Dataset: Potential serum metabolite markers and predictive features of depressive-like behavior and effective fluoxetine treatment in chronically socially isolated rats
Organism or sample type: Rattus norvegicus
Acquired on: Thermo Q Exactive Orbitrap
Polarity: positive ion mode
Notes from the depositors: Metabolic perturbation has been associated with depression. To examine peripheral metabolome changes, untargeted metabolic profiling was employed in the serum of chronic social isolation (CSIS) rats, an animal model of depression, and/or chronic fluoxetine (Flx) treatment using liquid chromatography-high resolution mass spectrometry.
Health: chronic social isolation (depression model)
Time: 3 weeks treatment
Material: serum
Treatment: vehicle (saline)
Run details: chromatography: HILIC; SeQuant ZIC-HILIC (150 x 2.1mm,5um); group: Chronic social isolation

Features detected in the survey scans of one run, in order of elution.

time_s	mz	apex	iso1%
838	220.052	3.9e4	-
838	155.081	3.8e4	-
838	68.050	3.1e4	-
838	210.057	2.9e4	-
838	196.004	2.7e4	-
841	76.039	3.9e5	-
841	102.066	2.5e5	-
841	213.160	1.7e5	-
841	83.069	1.0e5	-
841	83.054	1.0e5	-
841	83.080	7.3e4	-
841	85.040	4.9e4	-
841	294.226	4.3e4	-
841	380.016	3.9e4	-
841	579.682	3.9e4	-
841	109.071	3.8e4	-
841	209.138	3.7e4	-
841	242.102	3.7e4	-
841	146.117	3.5e4	-
841	105.074	3.0e4	-
844	83.058	4.8e5	-
844	120.081	4.2e5	-
844	83.069	9.3e4	-
844	173.128	8.0e4	-
844	83.081	6.2e4	-
848	64.016	1.3e6	-
848	231.170	7.7e5	14
851	147.113	7.9e4	-
851	518.320	4.2e4	-
851	116.074	2.6e4	-
851	103.955	2.6e4	-
854	86.096	7.3e5	-
854	83.058	3.6e5	-
854	248.139	1.6e5	-
854	124.089	1.1e5	-
854	76.076	8.8e4	-
854	129.104	5.7e4	-
854	205.041	3.8e4	-
854	226.155	3.5e4	-
854	116.066	3.1e4	-
